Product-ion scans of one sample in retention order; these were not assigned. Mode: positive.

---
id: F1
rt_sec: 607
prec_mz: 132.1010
productMz: [86.0938,105.9369,111.0225,113.9662,120.0255,121.9655,123.9592,132.1006]
height: [54,4,7,5,6,100,11,46]

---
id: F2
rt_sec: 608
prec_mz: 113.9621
productMz: [89.9989,90.9992,92.0006,96.0102,99.9987,101.0033,102.0101,103.0057,108.9562,109.0128,113.9620]
height: [6,100,29,15,21,43,50,20,13,26,86]

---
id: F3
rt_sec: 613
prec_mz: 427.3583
productMz: [75.0409,96.0860,109.1012,123.1137,125.1355,144.0879,149.0923,165.0896,166.0926,191.1073,205.1228,206.1221,215.1791,217.1236,425.2156,425.3013,425.3624,427.3586]
height: [13,13,18,17,10,11,14,100,32,29,27,15,11,13,17,20,12,96]

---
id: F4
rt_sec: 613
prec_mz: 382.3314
productMz: [81.0654,111.1134,118.0848,119.0884,121.0943,123.1118,149.1361,171.0715,190.0155,238.1432,265.2428,285.2482,336.3284,363.3056,364.3280,382.3337]
height: [4,5,100,8,4,5,5,6,4,7,5,6,12,5,12,67]

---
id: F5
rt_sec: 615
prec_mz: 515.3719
productMz: [137.1298,142.0237,191.0977,232.2860,478.3986,499.3982,512.3483,512.8329,513.3547,515.3717]
height: [3,4,4,4,3,4,7,3,76,100]

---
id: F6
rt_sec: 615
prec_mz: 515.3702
productMz: [189.1187,190.1290,191.0985,202.1245,207.1401,290.1789,303.2267,373.2724,498.3690,501.4160,512.3401,513.2700,513.3564,515.3705]
height: [4,4,6,4,4,5,4,4,4,4,11,4,90,100]

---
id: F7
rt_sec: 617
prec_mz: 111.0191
productMz: [82.9302,84.0420,87.0027,88.0009,91.0082,96.0062,97.0078,98.0049,99.0120,100.0120,100.9511,105.0116,106.0117,107.9878,109.0166,111.0199]
height: [14,12,100,97,14,40,80,14,46,45,17,17,70,11,43,19]

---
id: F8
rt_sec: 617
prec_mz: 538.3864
productMz: [97.0994,214.0442,278.2278,352.2458,397.3719,398.3719,464.6968,477.3448,501.4015,517.3812,519.4149,520.3765,521.4314,535.2799,535.4011,536.2932,536.3865,538.3898]
height: [7,7,7,7,63,18,7,10,11,9,7,19,8,14,15,11,7,100]

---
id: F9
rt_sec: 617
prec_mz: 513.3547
productMz: [109.0963,142.0227,144.9551,163.0710,189.1265,191.1061,195.1335,219.0991,252.0932,290.1821,355.2692,496.3891,497.3604,510.4343,511.2178,511.3394,511.4362,513.3558]
height: [3,3,3,3,3,15,3,3,3,7,4,3,3,4,3,27,3,100]

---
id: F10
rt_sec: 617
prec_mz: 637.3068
productMz: [147.1172,239.0476,337.0232,338.0292,393.0874,394.0883,469.1203,525.1803,526.1796,581.2435,582.2435,583.2529,634.4602,635.4183,637.3051]
height: [2,2,14,2,12,2,3,13,2,35,10,2,2,2,100]

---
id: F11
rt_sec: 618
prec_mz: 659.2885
productMz: [191.1418,315.1908,337.2789,339.2878,340.2892,341.2841,341.3068,343.1308,347.2562,363.2200,401.2258,583.2499,639.4687,655.5213,656.4721,657.4679,657.5479,659.2874]
height: [2,1,2,26,16,1,2,2,7,3,2,2,2,2,4,14,4,100]

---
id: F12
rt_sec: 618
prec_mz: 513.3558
productMz: [125.0663,137.0951,147.1145,175.0685,177.0882,189.1265,190.1319,191.1043,192.1064,209.0844,262.1516,290.1854,291.1895,316.2002,493.3942,499.3767,511.3401,513.3572]
height: [2,2,2,2,6,3,3,13,3,2,2,13,3,2,2,2,19,100]

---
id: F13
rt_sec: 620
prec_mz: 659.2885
productMz: [148.0033,151.1829,339.2875,340.2915,347.2552,638.3100,639.2595,639.3130,639.4518,641.4702,643.4847,655.4630,656.4528,656.5225,657.2751,657.4689,657.5437,659.2875]
height: [1,1,8,3,2,2,1,2,2,2,1,1,3,2,1,15,4,100]

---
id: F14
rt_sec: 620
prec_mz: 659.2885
productMz: [135.1143,301.2090,339.2876,340.2882,387.3298,399.2878,639.3235,639.4520,640.4693,643.4864,655.4746,655.5361,656.4590,656.5256,657.3630,657.4708,657.5420,659.2871]
height: [1,2,2,2,2,1,2,2,2,2,2,2,5,2,2,30,7,100]

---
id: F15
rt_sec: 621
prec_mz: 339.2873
productMz: [86.0930,112.1184,121.0026,147.1222,179.1507,245.2212,251.8592,278.1415,279.2311,285.2250,294.9430,305.7315,312.2445,319.2534,320.2680,331.2171,337.2714,339.2857]
height: [2,2,3,3,3,2,3,2,6,2,2,3,3,2,3,5,32,100]

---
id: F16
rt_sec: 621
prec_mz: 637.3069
productMz: [129.0696,147.1167,279.2361,337.0251,338.0254,358.2147,393.0845,449.1402,469.1144,525.1804,581.2426,582.2508,583.2518,633.4709,634.4560,635.4113,635.4751,637.3080]
height: [4,8,4,22,5,5,25,4,3,28,63,19,8,8,17,13,6,100]

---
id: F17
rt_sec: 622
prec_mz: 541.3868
productMz: [189.1257,219.1339,262.1532,316.1970,318.2130,319.2196,320.2278,397.3646,503.4060,505.4250,505.4461,538.3551,538.3906,539.3708,541.3868]
height: [2,2,3,3,5,2,1,3,2,1,1,3,7,33,100]

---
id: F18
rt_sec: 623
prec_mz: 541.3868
productMz: [179.1057,184.0725,189.1234,290.1859,318.2194,319.2114,345.2415,374.2383,397.3702,399.3845,413.3334,503.4307,521.3752,523.3901,527.4119,538.3468,539.3716,541.3889]
height: [3,4,3,5,8,3,5,3,2,3,3,3,3,3,3,9,41,100]

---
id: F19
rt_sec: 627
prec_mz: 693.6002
productMz: [351.2417,351.2859,352.2914,362.2917,363.2880,364.2996,365.3011,366.3082,367.2707,563.4468,690.4755,691.4727,691.5734]
height: [5,100,24,4,6,6,85,9,5,4,5,8,4]

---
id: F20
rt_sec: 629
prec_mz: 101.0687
productMz: [88.0269,89.0011,97.0067,98.0187,101.0693]
height: [6,15,10,9,100]

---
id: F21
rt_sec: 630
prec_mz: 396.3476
productMz: [86.0941,132.1008,350.3421,378.3328,394.3024,396.3489]
height: [46,100,9,5,10,77]

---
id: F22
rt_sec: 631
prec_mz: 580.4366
productMz: [104.1049,161.1314,184.0707,397.3639,559.3452,559.4048,559.4686,560.4668,562.4299,564.3665,565.3807,577.2745,577.3405,577.4115,578.3729,578.4122,578.4604,580.4324]
height: [10,4,48,5,4,6,3,3,5,4,3,5,7,21,4,8,6,100]

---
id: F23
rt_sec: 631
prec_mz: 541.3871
productMz: [223.0622,235.1358,245.1494,262.1555,282.0636,290.1856,299.0610,318.2156,319.2198,355.0766,357.0677,371.1011,372.1064,521.3596,523.3749,539.3026,539.3717,541.3867]
height: [3,3,2,2,2,4,2,5,4,2,5,2,4,2,4,2,28,100]

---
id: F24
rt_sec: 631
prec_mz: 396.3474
productMz: [86.0942,132.1006,350.3408,378.3358,394.3055,396.3477]
height: [46,100,8,8,6,77]

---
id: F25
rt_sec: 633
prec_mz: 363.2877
productMz: [99.0790,111.0516,135.0976,151.0873,169.1191,179.0778,250.1797,255.2223,259.1222,277.1484,321.2036,321.2448,339.2246,343.3072,344.3211,361.1774,361.3098,363.2874]
height: [3,2,1,3,2,2,2,3,2,1,3,3,10,3,1,1,4,100]

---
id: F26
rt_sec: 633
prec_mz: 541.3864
productMz: [189.1275,203.1459,223.0632,225.0494,231.1729,246.1561,297.0818,299.0647,300.0632,318.2184,356.0683,357.0713,372.1042,373.0964,521.3696,538.3657,539.3665,541.3858]
height: [3,3,6,5,3,4,3,5,4,6,3,3,5,4,4,7,17,100]

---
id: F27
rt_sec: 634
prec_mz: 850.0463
productMz: [543.9622,675.9766,808.0012,809.0087,850.0457]
height: [4,10,100,24,25]

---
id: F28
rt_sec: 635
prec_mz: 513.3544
productMz: [86.0956,129.0888,132.1071,177.0888,179.0634,189.1252,191.1044,219.0970,245.1467,262.1500,279.2338,290.1879,381.3034,495.3460,511.2797,511.3378,511.3946,513.3552]
height: [2,2,2,2,1,3,4,4,1,2,1,3,2,2,4,7,2,100]

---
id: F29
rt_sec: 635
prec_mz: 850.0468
productMz: [543.9602,675.9776,808.0009,808.9979,850.0499]
height: [5,14,100,16,24]

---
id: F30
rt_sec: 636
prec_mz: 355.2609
productMz: [107.0771,145.0963,147.0813,149.1294,159.1215,161.9996,165.1477,189.0113,193.1541,207.2208,252.0726,253.1156,285.0055,324.2205,337.0592,353.1648,353.2867,355.2625]
height: [4,5,6,4,5,4,4,4,4,6,6,4,4,5,4,6,16,100]

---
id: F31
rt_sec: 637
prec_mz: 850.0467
productMz: [675.9785,807.9999,809.0042,850.0417]
height: [9,100,9,33]

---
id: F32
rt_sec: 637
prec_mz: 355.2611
productMz: [111.1112,121.0677,130.0799,148.0833,153.1217,207.0736,251.2123,266.2627,268.2968,299.1652,307.2639,331.3041,331.3322,332.9145,337.1104,353.2667,353.3003,355.2629]
height: [11,12,13,15,10,13,11,12,18,10,10,22,22,11,13,21,47,100]

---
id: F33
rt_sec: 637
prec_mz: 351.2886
productMz: [305.2447,349.2713,351.2856]
height: [6,100,30]

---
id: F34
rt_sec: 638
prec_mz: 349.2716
productMz: [127.1089,147.1179,165.0588,190.1697,207.1414,207.1760,222.8257,277.2565,305.2480,306.2520,312.2831,330.0695,339.8011,347.1429,347.1917,347.2146,347.2577,349.2726]
height: [1,1,1,1,1,3,1,1,4,1,1,1,1,1,1,1,11,100]

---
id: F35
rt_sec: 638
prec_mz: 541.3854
productMz: [189.1237,203.1782,245.1516,262.1541,318.2166,503.4115,525.3928,538.3610,538.4191,539.3727,541.3866]
height: [2,2,3,4,5,4,2,3,3,56,100]

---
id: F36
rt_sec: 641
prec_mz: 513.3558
productMz: [90.9756,125.0546,131.0913,177.1210,180.0762,181.0794,191.1015,233.1131,248.1254,290.1830,291.1907,332.1915,470.2608,497.3731,499.3762,506.3361,511.3365,513.3568]
height: [2,2,2,2,4,2,2,7,2,8,4,3,2,2,3,2,11,100]

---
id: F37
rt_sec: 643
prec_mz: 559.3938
productMz: [95.0859,539.4302,541.3964,556.3792,556.4169,557.3826,557.4583,559.3975]
height: [3,3,5,5,6,69,38,100]

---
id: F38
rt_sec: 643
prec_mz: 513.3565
productMz: [85.0620,207.0910,215.1786,217.1469,223.1685,243.0546,291.1963,380.2640,413.2672,477.3936,497.3633,510.3623,510.3997,510.4488,511.2820,511.3420,511.4516,513.3562]
height: [2,2,2,2,2,2,2,2,2,2,4,2,2,3,2,12,4,100]

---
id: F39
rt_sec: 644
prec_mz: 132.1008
productMz: [86.0939,87.0975,121.9645,122.9704,123.9639,132.1007]
height: [51,5,100,8,12,48]

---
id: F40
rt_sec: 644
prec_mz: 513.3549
productMz: [119.0861,138.0636,165.0906,182.0903,262.1497,290.1898,305.2471,349.2699,477.3907,484.3151,493.3966,497.3565,510.4497,511.2440,511.3354,511.4005,511.4521,513.3571]
height: [2,4,2,2,2,3,2,2,2,2,2,2,9,2,5,4,5,100]

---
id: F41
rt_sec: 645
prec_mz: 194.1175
productMz: [84.9560,107.9575,109.9566,125.9618,135.0365,138.9550,151.9444,153.9479,165.1190,169.9583,171.9609,172.9552,187.9748,194.1195]
height: [8,8,11,7,20,12,12,9,13,17,6,13,7,100]

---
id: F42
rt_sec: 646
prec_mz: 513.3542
productMz: [85.0273,180.0768,219.1029,231.1047,304.1880,393.2995,427.3299,493.4074,495.3216,497.3658,499.3595,510.3360,510.4401,510.4693,511.2843,511.3402,511.4799,513.3555]
height: [2,3,2,2,3,2,2,3,2,3,2,2,6,4,3,10,4,100]

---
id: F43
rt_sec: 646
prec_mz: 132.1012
productMz: [86.0943,115.9607,121.9638,123.9622,132.1016]
height: [28,5,100,14,65]

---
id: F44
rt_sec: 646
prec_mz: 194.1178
productMz: [135.0417,147.9803,152.9494,153.9507,167.1079,169.9591,194.1185]
height: [8,7,6,20,6,12,100]

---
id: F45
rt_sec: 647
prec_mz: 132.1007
productMz: [86.0945,100.0115,121.9644,123.9628,132.1003]
height: [35,5,100,25,46]

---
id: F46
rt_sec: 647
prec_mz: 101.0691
productMz: [90.9457,97.0233,98.0066,101.0702]
height: [6,11,19,100]

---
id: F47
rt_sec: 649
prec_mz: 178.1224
productMz: [109.0698,119.0427,126.0657,132.0763,178.1240]
height: [7,21,6,4,100]

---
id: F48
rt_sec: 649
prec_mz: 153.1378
productMz: [107.9574,108.9613,111.0565,124.0843,135.9302,153.1396]
height: [9,4,8,6,6,100]

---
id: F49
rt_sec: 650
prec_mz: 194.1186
productMz: [107.9645,109.9567,135.0438,149.1033,151.9461,153.1091,153.9519,169.9546,171.9599,172.9757,177.1647,187.9652,194.1170]
height: [6,5,23,11,12,6,8,5,5,5,7,5,100]

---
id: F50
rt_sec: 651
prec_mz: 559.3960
productMz: [95.0844,151.1507,167.1122,277.1435,277.2135,335.3015,391.1985,465.1675,539.3997,539.4438,540.4572,541.4287,556.3002,556.3665,556.3922,557.3793,557.4573,559.3972]
height: [4,4,3,4,3,4,3,5,3,10,5,3,6,7,7,81,52,100]

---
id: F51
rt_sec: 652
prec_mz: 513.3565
productMz: [83.0818,191.1228,242.1834,262.1548,269.2180,274.1915,290.1859,457.3645,480.2845,494.3837,499.3871,510.3356,510.4435,510.5023,511.2761,511.3528,511.4570,513.3579]
height: [3,3,3,6,3,4,3,3,3,3,3,3,5,3,4,12,5,100]

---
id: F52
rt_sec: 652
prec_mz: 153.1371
productMz: [152.0857,152.1135,153.0771,153.0990,153.1383]
height: [5,11,9,7,100]

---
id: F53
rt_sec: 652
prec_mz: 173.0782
productMz: [110.9091,130.0657,133.9295,155.0423,155.9805,162.9749,171.0590,173.0760]
height: [7,21,8,11,12,11,8,100]

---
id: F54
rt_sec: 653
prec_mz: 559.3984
productMz: [81.0682,105.0451,137.0383,167.1063,168.1113,184.0713,184.8875,235.1698,237.1857,279.2326,539.4607,545.4126,556.3712,556.4641,557.3044,557.3812,557.4561,559.3972]
height: [6,4,5,6,8,5,5,5,7,6,6,5,11,5,5,46,76,100]

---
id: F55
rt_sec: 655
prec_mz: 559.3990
productMz: [131.0923,133.0980,137.1328,147.1169,277.2132,335.2166,377.3410,426.7913,428.3024,521.4376,540.4739,541.3821,556.3668,556.4100,557.3063,557.3838,557.4548,559.3943]
height: [4,4,6,4,5,7,5,5,5,7,4,5,9,5,5,56,56,100]

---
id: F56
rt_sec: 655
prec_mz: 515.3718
productMz: [341.2888,513.3537,515.3725]
height: [3,65,100]

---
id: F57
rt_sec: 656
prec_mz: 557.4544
productMz: [83.0838,131.0835,142.0739,145.1047,167.1019,189.1688,237.1822,247.9239,277.2091,279.2347,351.2244,355.0725,521.4315,539.3829,539.4355,554.4497,555.3992,557.4507]
height: [12,22,9,9,12,15,10,9,18,10,10,9,13,16,11,9,54,100]

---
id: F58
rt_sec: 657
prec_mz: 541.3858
productMz: [123.1155,135.1162,138.0639,219.1342,262.1574,279.2289,300.2928,317.2111,318.2179,335.2701,503.4074,520.3997,521.4211,523.3775,538.3636,539.2907,539.3725,541.3873]
height: [2,3,2,4,2,3,5,2,5,4,2,3,3,5,5,3,39,100]

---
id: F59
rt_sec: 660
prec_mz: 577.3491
productMz: [119.0855,184.0756,189.1173,277.2166,279.2355,387.3322,389.3401,391.3574,461.3585,463.3790,557.4587,558.4628,559.4702,574.4233,575.3341,575.4005,575.4587,577.3525]
height: [3,3,3,4,5,3,5,4,3,3,11,4,4,4,4,9,12,100]

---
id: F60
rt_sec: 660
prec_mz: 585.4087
productMz: [137.1334,147.1161,187.0770,239.0887,255.2771,300.2904,330.2483,420.3677,550.4310,567.4048,569.4077,570.4533,582.3687,582.4691,582.8723,583.3868,583.4576,585.4150]
height: [6,6,4,4,4,5,5,4,4,6,4,5,23,5,6,25,12,100]

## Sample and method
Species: Mus musculus
Instrument: maXis
Sample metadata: extract: ethanol-water (9:1); treatment: high-fat diet; strain: C57Bl/6; antibiotics: none; method: reverse phase C18, ESI positive, maXis Impact HD; genotype: Iga knockout; health: NASH, obesity, no IgA; material: feces; time: 6 months
Study: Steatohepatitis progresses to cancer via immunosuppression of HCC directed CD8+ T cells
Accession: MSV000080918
